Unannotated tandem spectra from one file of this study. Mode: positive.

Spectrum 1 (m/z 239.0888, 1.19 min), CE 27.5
# w, <10%
133.086
# m, 10-30%
89.060
# vs, >70%
239.089

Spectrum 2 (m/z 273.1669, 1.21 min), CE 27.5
# w, <10%
90.976
# vs, >70%
273.167

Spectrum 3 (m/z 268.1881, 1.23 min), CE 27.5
# w, <10%
136.061
# m, 10-30%
268.187
# vs, >70%
236.162

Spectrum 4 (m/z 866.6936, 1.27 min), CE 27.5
# vs, >70%
98.345, 122.924

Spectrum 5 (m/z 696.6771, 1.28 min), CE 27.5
# vs, >70%
122.924

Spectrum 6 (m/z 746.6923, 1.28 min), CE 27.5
# s, 30-70%
98.345
# vs, >70%
122.924

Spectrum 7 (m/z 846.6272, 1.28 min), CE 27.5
# s, 30-70%
206.885
# vs, >70%
122.924

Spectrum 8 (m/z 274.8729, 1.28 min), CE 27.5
# vs, >70%
122.924

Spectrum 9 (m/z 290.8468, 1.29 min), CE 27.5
# m, 10-30%
230.164
# vs, >70%
122.924

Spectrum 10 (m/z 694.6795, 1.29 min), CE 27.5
# s, 30-70%
206.885
# vs, >70%
122.924

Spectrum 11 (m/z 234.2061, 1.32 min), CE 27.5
# m, 10-30%
217.106
# s, 30-70%
186.185
# vs, >70%
234.206

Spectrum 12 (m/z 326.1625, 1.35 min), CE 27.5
# w, <10%
159.032, 160.016, 242.105, 251.000, 252.089
# m, 10-30%
57.070, 174.992, 243.089
# vs, >70%
98.984, 326.162

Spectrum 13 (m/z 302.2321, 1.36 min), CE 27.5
# vs, >70%
85.028

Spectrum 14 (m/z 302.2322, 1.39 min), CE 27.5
# vs, >70%
57.070, 85.028, 275.175

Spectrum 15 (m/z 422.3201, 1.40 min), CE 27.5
# vs, >70%
377.262

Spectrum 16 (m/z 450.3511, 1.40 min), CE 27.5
# w, <10%
377.261
# m, 10-30%
75.100
# vs, >70%
74.096

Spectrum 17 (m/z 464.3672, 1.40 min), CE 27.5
# m, 10-30%
89.115
# vs, >70%
88.112

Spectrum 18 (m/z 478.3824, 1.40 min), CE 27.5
# w, <10%
60.081, 122.924
# m, 10-30%
103.131
# vs, >70%
102.128

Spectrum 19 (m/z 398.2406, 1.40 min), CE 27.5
# w, <10%
149.023
# vs, >70%
398.240

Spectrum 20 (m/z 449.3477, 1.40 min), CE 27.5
# w, <10%
376.258
# vs, >70%
74.096

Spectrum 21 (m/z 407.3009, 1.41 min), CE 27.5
# w, <10%
302.185, 377.262
# vs, >70%
376.259

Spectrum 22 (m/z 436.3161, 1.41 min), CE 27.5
# m, 10-30%
60.081, 69.183
# s, 30-70%
376.258
# vs, >70%
377.262

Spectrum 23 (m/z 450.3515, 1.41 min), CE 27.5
# s, 30-70%
218.165
# vs, >70%
74.096

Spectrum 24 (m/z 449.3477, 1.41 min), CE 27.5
# w, <10%
376.259
# vs, >70%
74.096

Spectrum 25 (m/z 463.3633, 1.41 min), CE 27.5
# w, <10%
376.259
# vs, >70%
88.112

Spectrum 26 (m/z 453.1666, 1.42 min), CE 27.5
# s, 30-70%
69.101
# vs, >70%
453.165

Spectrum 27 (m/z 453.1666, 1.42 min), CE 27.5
# vs, >70%
453.168

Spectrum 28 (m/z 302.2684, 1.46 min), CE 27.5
# m, 10-30%
99.044
# vs, >70%
302.268

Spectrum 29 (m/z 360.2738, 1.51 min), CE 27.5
# m, 10-30%
129.018
# vs, >70%
85.028, 360.274

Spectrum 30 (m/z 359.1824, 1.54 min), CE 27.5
# w, <10%
113.059
# m, 10-30%
85.028
# vs, >70%
359.182
